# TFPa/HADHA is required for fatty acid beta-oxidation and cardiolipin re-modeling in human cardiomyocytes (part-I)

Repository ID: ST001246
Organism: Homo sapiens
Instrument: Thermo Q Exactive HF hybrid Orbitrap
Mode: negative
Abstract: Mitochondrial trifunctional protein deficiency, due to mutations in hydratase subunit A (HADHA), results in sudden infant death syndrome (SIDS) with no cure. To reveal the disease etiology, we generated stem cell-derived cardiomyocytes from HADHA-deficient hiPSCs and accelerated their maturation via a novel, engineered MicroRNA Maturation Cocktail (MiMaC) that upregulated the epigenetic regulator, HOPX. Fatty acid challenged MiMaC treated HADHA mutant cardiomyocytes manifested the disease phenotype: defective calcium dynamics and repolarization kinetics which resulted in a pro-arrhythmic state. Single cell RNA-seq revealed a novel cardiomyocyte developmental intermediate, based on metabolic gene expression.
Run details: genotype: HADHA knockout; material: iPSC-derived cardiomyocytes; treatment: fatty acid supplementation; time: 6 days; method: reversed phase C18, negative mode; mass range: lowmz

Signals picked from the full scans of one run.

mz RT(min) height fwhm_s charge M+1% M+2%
132.8667 0.02 1.2e6 2 - - -
160.8411 0.04 1.3e6 3 - - -
162.8382 0.04 1.2e6 3 - - -
232.9752 0.05 2.3e6 12 1 6 -
114.9351 0.06 2.7e6 9 - - -
116.9273 0.08 3.8e6 5 - - -
134.8935 0.08 1.5e6 6 - - -
158.9382 0.08 1.1e6 5 - - -
143.9146 0.10 1.8e6 10 - - -
116.9274 0.18 1.9e6 8 - - -
146.9649 0.23 1.5e6 2 - - -
116.9276 0.31 1.1e6 3 - - -
197.8073 0.37 3.3e7 2 1 2 48
195.8104 0.37 2.6e7 2 1 2 -
160.8411 0.37 1.1e7 2 - - -
162.8382 0.37 9.7e6 2 1 5 21
273.1279 0.37 4.2e6 3 1 11 -
146.9649 0.37 3.8e6 7 - - -
136.8905 0.37 3.7e6 3 - - -
153.8676 0.37 3.6e6 2 - - -
155.8646 0.37 2.4e6 2 - - -
119.9458 0.37 1.6e6 2 - - -
367.2441 0.37 1.3e6 2 - - -
218.1030 0.37 9.9e5 1 - - -
134.8935 0.37 1.1e7 3 - - -
135.8936 0.37 1.1e6 3 - - -
333.0915 0.38 6.2e6 2 1 16 4
192.0482 0.38 3.7e6 2 1 9 -
353.0491 0.38 1.4e6 3 1 24 -
513.1550 0.39 4.8e6 2 1 24 -
187.0063 0.39 4.2e6 2 1 8 -
376.2164 0.39 3.2e6 2 1 21 -
121.0283 0.39 2.3e6 3 1 8 -
277.0736 0.39 2.0e6 2 - - -
227.0541 0.39 1.2e6 2 - - -
426.9679 0.39 1.1e6 2 - - -
325.1843 0.39 7.7e6 2 1 21 -
311.1688 0.39 3.2e6 2 1 18 -
278.9814 0.39 3.1e6 2 - - -
303.0503 0.39 2.8e6 2 1 11 37
116.9273 0.39 2.3e6 6 - - -
113.0232 0.39 1.8e6 2 - - -
293.1792 0.39 1.0e6 2 - - -
215.0322 0.40 4.6e7 3 1 7 34
179.0553 0.40 1.7e7 2 1 7 1
267.0736 0.40 1.4e7 2 1 10 -
239.0771 0.40 8.6e6 2 1 11 -
339.1998 0.40 3.3e6 2 1 23 -
247.0403 0.40 2.8e6 2 - - -
279.0389 0.40 2.8e6 2 1 8 -
186.1129 0.40 2.0e6 3 - - -
225.0614 0.40 1.9e6 2 - - -
455.1229 0.40 1.8e6 2 - - -
161.0446 0.40 1.8e6 2 - - -
143.0338 0.40 1.3e6 2 - - -
116.0705 0.40 1.0e6 1 - - -
214.0481 0.40 9.9e5 2 - - -
145.0608 0.41 2.3e7 2 - - -
130.0862 0.41 2.0e7 4 1 7 -
391.2887 0.41 1.1e7 3 1 24 2
135.0301 0.41 7.2e6 2 - - -
310.1508 0.41 6.5e6 2 - - -
180.0658 0.41 4.3e6 2 1 22 -
187.0969 0.41 3.8e6 2 1 9 -
269.0879 0.41 2.8e6 2 - - -
356.1158 0.41 2.4e6 2 - - -
344.1352 0.41 2.1e6 2 - - -
119.0338 0.41 2.0e6 2 - - -
377.2729 0.41 1.8e6 2 1 20 -
209.0663 0.41 1.8e6 2 - - -
114.0548 0.41 1.5e6 2 - - -
148.0427 0.41 1.4e6 2 - - -
101.0232 0.41 1.4e6 2 - - -
212.0896 0.42 6.3e6 3 - - -
198.0741 0.42 2.4e6 3 - - -
227.0645 0.42 1.2e6 2 - - -
170.0426 0.42 1.0e6 1 - - -
141.0158 0.42 2.2e8 3 1 5 1
168.0657 0.42 2.6e7 3 1 9 -
127.0001 0.42 2.2e7 4 1 4 -
223.0196 0.42 2.0e7 3 - - -
320.9970 0.42 2.4e6 2 1 14 -
217.0025 0.42 2.2e6 2 - - -
171.1018 0.42 1.5e6 4 - - -
403.0001 0.42 1.4e6 2 - - -
166.0501 0.42 1.0e6 3 - - -
232.9752 0.42 1.0e6 2 - - -
156.9899 0.43 1.2e7 3 1 4 8
242.1760 0.43 1.0e6 3 - - -
100.9323 0.44 1.9e6 2 - - -
142.9741 0.44 1.1e6 4 - - -
164.0708 0.44 2.6e6 4 1 12 -
203.0820 0.44 1.0e6 5 1 15 -
112.9844 0.45 1.4e6 3 - - -
229.0867 0.46 9.7e5 4 1 14 -
165.9782 0.49 1.5e7 2 1 8 9
239.1288 0.50 1.1e6 2 1 14 -
100.9324 0.51 1.1e6 3 - - -
339.2652 0.54 1.5e7 2 1 20 3
146.9649 0.56 1.1e6 7 - - -
157.1225 0.57 2.6e6 2 1 9 -
388.2708 0.57 1.1e6 4 1 25 -
100.9324 0.57 1.0e6 3 - - -
277.1809 0.59 1.6e6 3 1 21 -
370.2599 0.59 1.6e6 4 - - -
265.1480 0.59 1.3e6 2 1 13 -
297.1529 0.60 1.2e6 2 1 16 -
158.9745 0.61 1.9e6 18 - - -
410.2217 0.62 2.5e7 3 1 24 32
785.4749 0.62 2.6e6 3 - - -
386.2550 0.62 1.1e6 4 1 18 -
749.4981 0.62 5.0e6 3 1 46 17
116.9273 0.62 2.4e6 5 - - -
374.2447 0.63 1.3e8 3 1 23 3
434.2660 0.63 1.0e8 3 1 26 4
420.2506 0.63 4.3e7 3 1 24 3
108.5663 0.63 1.2e6 3 - - -
437.2405 0.64 1.1e7 4 1 23 4
446.3123 0.64 1.6e6 2 1 22 -
243.1964 0.64 1.5e6 2 - - -
786.4782 0.64 1.1e6 3 - - -
787.4740 0.64 1.0e6 3 - - -
377.2728 0.64 9.7e5 3 1 27 -
116.9273 0.66 2.7e6 7 - - -
311.1687 0.68 6.6e6 3 1 17 4
225.1856 0.69 1.3e6 2 1 15 -
273.0922 0.70 2.8e6 2 1 22 -
269.2123 0.71 3.2e6 3 1 15 -
472.3281 0.71 2.7e6 2 1 26 -
374.2913 0.71 1.9e6 4 1 23 -
299.1799 0.71 1.0e6 2 1 16 -
239.1585 0.72 2.0e6 2 - - -
325.1842 0.73 1.1e7 2 1 19 4
390.2399 0.73 9.6e6 1 1 23 -
474.3437 0.73 8.6e6 1 1 30 5
271.2279 0.73 7.9e6 2 1 18 -
498.3439 0.73 7.8e6 2 - - -
295.2277 0.73 7.6e6 2 1 20 -
354.2651 0.73 6.3e6 2 1 19 -
370.2598 0.73 3.1e6 2 1 25 -
339.1999 0.73 2.7e6 2 1 24 -
227.2013 0.73 2.4e6 2 1 15 -
372.2756 0.73 2.3e6 3 1 20 -
340.2492 0.73 2.1e6 2 - - -
507.2729 0.73 2.1e6 1 - - -
460.3283 0.73 1.8e6 1 - - -
342.2650 0.73 1.7e6 1 - - -
293.1793 0.73 1.1e6 1 1 13 -
356.2446 0.73 1.1e6 2 - - -
356.2808 0.74 4.4e6 2 1 23 -
146.9649 0.76 1.4e6 9 - - -
116.9273 0.86 1.2e6 5 - - -
474.3438 0.91 6.5e6 4 1 26 4
271.2279 0.91 4.5e6 4 1 18 1
460.3283 0.91 1.4e6 4 1 24 5
372.2755 0.96 6.0e6 7 1 21 3
356.2808 0.96 4.7e6 8 1 23 1
358.2600 0.96 1.8e6 7 1 22 -
253.2172 0.96 1.3e6 5 1 18 -
348.2312 0.96 1.2e6 6 1 21 32
100.9323 0.96 9.8e5 4 - - -
342.2649 0.97 1.3e6 8 - - -
339.1999 1.01 1.3e6 6 1 21 3
354.2651 1.01 1.8e6 6 1 24 -
500.3596 1.02 1.5e7 4 1 31 5
297.2434 1.02 9.6e6 5 1 20 2
486.3439 1.02 2.9e6 5 1 29 6
482.3490 1.07 1.4e6 4 1 33 7
279.2329 1.08 3.0e6 4 1 20 3
146.9649 1.11 1.2e6 4 - - -
253.2172 1.13 2.1e6 5 1 19 -
141.0160 1.14 3.5e6 3 - - -
528.2735 1.16 1.3e6 4 1 30 6
464.2783 1.20 1.6e7 4 1 25 4
100.9324 1.21 1.2e6 6 - - -
146.9649 1.23 1.2e6 3 - - -
279.2329 1.27 6.0e6 5 1 19 2
458.3490 1.27 4.2e6 4 1 26 5
482.3490 1.27 1.8e6 5 1 31 5
444.3332 1.27 1.0e6 4 1 27 -
255.2329 1.28 9.9e6 5 1 18 2
205.1593 1.33 3.4e6 4 1 14 -
158.9745 1.33 1.2e6 3 1 3 3
301.2174 1.33 1.1e6 4 1 22 -
554.3467 1.34 2.6e6 3 1 30 7
502.3754 1.38 4.7e6 4 1 32 6
299.2591 1.38 2.7e6 4 1 20 2
488.3596 1.38 1.1e6 4 1 32 6
281.2485 1.42 1.4e7 4 1 20 2
277.2173 1.42 1.9e6 5 1 19 2
424.3435 1.42 1.1e6 4 1 31 -
484.3646 1.43 7.3e6 3 1 30 6
470.3488 1.43 1.7e6 3 1 30 7
227.2013 1.45 4.7e6 4 1 15 1
186.1128 1.46 3.0e6 4 1 10 -
157.1224 1.47 1.1e6 5 1 11 -
301.1598 1.49 1.1e6 4 1 22 -
100.9324 1.53 1.4e6 5 - - -
436.2835 1.56 1.9e6 4 1 22 4
186.1129 1.58 2.8e6 4 1 9 -
157.1224 1.58 2.0e6 4 1 8 -
100.9324 1.60 1.7e6 7 - - -
146.9649 1.60 1.4e6 12 - - -
116.9273 1.60 1.1e6 5 - - -
253.2172 1.64 3.1e6 5 1 17 -
568.3624 1.67 9.8e6 4 1 34 6
554.3466 1.67 2.1e6 4 1 28 6
303.2329 1.72 2.6e7 4 1 22 2
281.2486 1.75 2.9e6 4 1 22 3
146.9649 1.80 1.4e6 4 - - -
329.1911 1.80 5.0e6 4 1 26 4
241.2170 1.80 1.2e6 4 1 20 -
279.2329 1.84 3.8e7 3 1 19 2
100.9323 1.84 2.2e6 6 - - -
158.9745 1.86 3.1e6 14 - - -
116.9273 1.86 1.1e6 4 - - -
329.2487 1.91 2.7e6 4 1 25 3
437.2910 1.91 2.3e6 4 1 23 5
146.9649 1.92 1.2e6 10 - - -
283.2643 1.97 5.4e6 4 1 20 2
486.3804 1.97 2.1e6 4 1 31 5
413.2912 1.97 1.1e6 4 1 30 -
158.9745 1.98 2.3e6 3 - - -
158.9745 2.02 2.3e6 2 - - -
146.9649 2.04 1.4e6 3 - - -
100.9324 2.04 1.6e6 7 - - -
582.3783 2.06 2.2e6 4 1 32 8
480.3098 2.09 1.4e6 4 1 30 6
100.9324 2.11 1.6e6 7 - - -
305.2487 2.12 3.9e6 4 1 24 3
146.9649 2.13 1.5e6 8 - - -
141.0158 2.20 4.1e6 15 - - -
258.2515 2.22 6.2e7 3 1 17 2
514.4923 2.22 1.2e6 3 1 37 -
301.2384 2.23 3.4e6 3 1 19 -
323.2202 2.23 1.4e6 4 1 19 -
116.9273 2.23 1.3e6 8 - - -
255.2328 2.23 4.0e8 4 1 18 2
337.2361 2.23 3.9e6 4 1 18 -
511.4733 2.23 3.9e6 3 1 38 8
100.9323 2.23 2.8e6 4 - - -
305.2486 2.26 8.7e6 3 1 19 2
100.9324 2.26 2.7e6 5 - - -
405.2226 2.30 1.4e6 4 1 30 6
116.9273 2.32 9.9e5 6 - - -
146.9649 2.35 1.5e6 13 - - -
389.2911 2.39 1.4e6 4 - - -
141.0158 2.42 4.7e6 40 - - -
464.3147 2.42 2.3e6 5 1 26 -
331.2645 2.43 8.3e6 3 1 26 4
367.2440 2.43 6.1e6 4 1 23 35
100.9323 2.43 4.4e6 5 - - -
116.9273 2.43 3.9e6 3 - - -
316.2412 2.43 2.8e6 3 1 21 35
325.1844 2.43 1.6e6 3 1 22 3
244.0646 2.43 1.0e6 4 1 5 -
280.2646 2.43 1.0e6 3 - - -
281.2485 2.44 1.5e8 3 1 20 2
340.2857 2.44 4.6e6 4 1 25 3
363.2518 2.44 2.4e6 3 1 22 -
115.9194 2.45 1.0e6 3 - - -
415.2621 2.45 9.9e5 3 1 29 32
100.9324 2.46 3.3e6 7 - - -
339.2329 2.47 7.3e6 3 1 25 3
415.3067 2.57 2.2e6 4 1 25 -
100.9325 2.60 1.4e6 2 - - -
307.2644 2.67 3.0e6 3 1 21 3
415.3068 2.69 1.6e6 3 1 21 -
116.9273 2.70 9.9e5 5 - - -
269.2487 2.72 2.8e6 4 1 17 -
146.9649 2.74 1.5e6 25 - - -
100.9324 2.77 1.7e6 4 - - -
403.3066 2.83 1.1e7 3 1 24 4
389.2911 2.83 4.0e6 3 1 22 -
379.2621 2.83 1.3e6 3 1 21 26
473.3063 2.89 2.8e6 2 1 36 7
403.3064 2.94 1.7e8 3 1 25 4
389.2910 2.94 5.2e7 3 1 24 -
379.2621 2.94 2.0e7 3 1 21 29
367.2441 2.94 4.8e6 3 1 17 32
100.9324 2.94 4.4e6 4 - - -
269.2486 2.94 2.5e6 3 1 15 -
100.8264 2.94 1.9e6 3 - - -
116.9273 2.94 1.5e6 2 - - -
127.0001 2.94 1.2e6 12 - - -
158.9745 2.95 6.7e6 5 - - -
141.0161 2.99 3.6e6 3 - - -
333.2801 3.02 4.0e6 3 1 26 3
146.9649 3.02 1.3e6 12 - - -
443.3017 3.10 2.3e6 3 1 28 -
115.9195 3.10 1.2e6 9 - - -
457.3172 3.11 3.1e7 3 1 25 5
283.2641 3.11 7.6e8 3 1 20 2
433.2725 3.11 1.8e7 3 1 27 30
365.2672 3.11 1.0e7 3 1 23 -
567.5360 3.11 8.1e6 2 1 44 10
615.5394 3.11 6.6e6 3 1 54 -
329.2697 3.11 5.8e6 3 1 22 13
351.2516 3.11 3.1e6 3 1 19 -
681.5682 3.11 1.6e6 2 1 60 11
468.3150 3.11 1.4e6 2 - - -
671.5212 3.11 9.9e5 2 1 50 -
367.2440 3.12 1.5e7 3 1 20 35
158.9745 3.12 8.0e6 8 - - -
100.9323 3.12 4.8e6 2 - - -
589.5180 3.12 4.5e6 2 1 39 -
394.2629 3.12 2.6e6 4 1 19 -
447.2704 3.12 1.4e6 4 - - -
325.1843 3.12 1.1e6 3 - - -
341.2225 3.12 1.1e6 3 1 15 43
139.0059 3.12 1.0e6 4 - - -
116.9273 3.13 2.3e6 5 - - -
100.9324 3.15 4.7e6 12 - - -
309.2800 3.20 5.8e6 2 1 24 2
417.3223 3.22 5.8e6 3 1 26 -
403.3065 3.22 1.8e6 3 1 26 -
313.0786 3.29 1.5e6 2 - - -
146.9649 3.30 1.3e6 12 - - -
100.9324 3.30 3.1e6 2 - - -
943.3759 3.34 2.8e7 2 1 58 17
391.2886 3.34 2.0e7 4 1 25 3
377.2728 3.34 1.4e7 2 1 23 3
929.3605 3.34 9.8e6 2 1 57 19
127.0001 3.34 1.8e6 27 1 3 -
335.2956 3.34 1.2e6 3 1 34 -
104.8203 3.34 1.1e6 2 - - -
331.2674 3.34 1.0e6 3 1 23 -
505.3754 3.34 4.3e6 3 1 34 9
463.3283 3.34 3.3e6 3 1 32 6
491.3596 3.34 2.2e6 5 1 36 6
329.1911 3.34 2.0e6 3 1 29 3
419.3199 3.34 1.1e6 3 1 25 -
433.3355 3.34 1.1e6 3 1 31 -
946.3494 3.35 1.9e6 3 1 51 22
919.3317 3.35 1.8e6 3 1 61 44
449.3126 3.35 1.8e6 4 1 29 -
791.4880 3.39 1.4e6 3 1 49 13
297.2798 3.40 1.5e6 3 1 21 -
367.2440 3.40 1.4e6 17 - - -
100.9323 3.41 3.0e6 5 - - -
767.4879 3.47 1.4e6 2 1 47 10
146.9649 3.49 1.3e6 14 - - -
817.5039 3.54 2.1e6 4 1 50 16
635.4112 3.55 1.5e6 2 1 41 15
100.9323 3.56 3.0e6 8 - - -
743.4879 3.58 3.0e6 3 1 49 11
793.5038 3.60 1.3e7 3 1 47 14
100.9323 3.60 2.8e6 2 - - -
819.5196 3.63 2.5e6 3 1 51 16
134.8935 3.63 1.2e6 4 - - -
769.5036 3.64 3.4e7 3 1 46 12
165.0399 3.65 1.7e6 2 1 4 7
311.2956 3.67 8.2e6 3 1 23 3
158.9745 3.69 5.1e6 60 1 3 4
100.9323 3.69 3.0e6 5 - - -
146.9649 3.71 1.1e6 5 - - -
337.3114 3.72 1.6e6 3 1 22 -
795.5195 3.75 5.0e6 4 1 48 13
100.9323 3.77 2.9e6 2 - - -
1151.7071 3.78 1.5e6 3 1 69 24
819.5197 3.79 2.8e6 4 1 48 -
100.9324 3.80 2.9e6 3 - - -
769.5038 3.80 2.1e6 3 1 45 11
100.9324 3.83 3.2e6 7 - - -
745.5040 3.86 1.0e7 4 1 44 11
795.5195 3.87 1.3e7 3 1 50 14
821.5351 3.89 2.6e6 4 1 51 18
871.4446 3.91 1.2e6 3 1 66 20
771.5192 3.92 6.1e7 3 1 46 12
100.9323 3.95 2.4e6 2 - - -
325.3112 3.97 1.3e6 3 1 22 -
857.5199 3.98 2.4e7 3 1 52 15
100.9323 4.00 2.2e6 4 - - -
833.5200 4.02 5.1e6 4 1 47 15
883.5356 4.04 3.2e7 4 1 51 16
821.5354 4.04 1.2e6 4 1 54 -
797.5350 4.05 6.5e6 4 1 49 14
239.0594 4.07 1.6e6 3 - - -
758.4988 4.09 1.1e6 5 1 50 16
859.5354 4.09 6.1e6 4 1 51 15
100.9324 4.11 2.3e6 4 - - -
100.9323 4.13 2.7e6 4 - - -
759.5666 4.15 1.2e6 3 1 48 11
409.3113 4.16 5.4e6 3 1 31 4
797.5351 4.17 3.3e6 3 1 50 11
823.5510 4.17 3.1e6 3 1 58 18
745.5039 4.17 2.7e6 3 1 43 -
747.5195 4.18 1.6e7 3 1 44 12
505.3754 4.18 5.9e6 5 1 38 8
927.3814 4.18 4.8e6 3 1 58 17
329.1911 4.18 3.6e6 3 1 27 4
463.3284 4.18 3.6e6 5 1 31 7
555.1709 4.18 3.3e6 3 1 30 7
100.9323 4.18 2.4e6 6 - - -
146.9649 4.18 2.1e6 3 - - -
913.3655 4.18 1.4e6 3 1 58 20
903.3368 4.18 1.2e6 3 1 60 49
367.2441 4.18 1.0e6 8 1 20 30
515.3954 4.19 6.1e6 3 1 32 7
885.5511 4.22 2.7e6 4 1 53 17
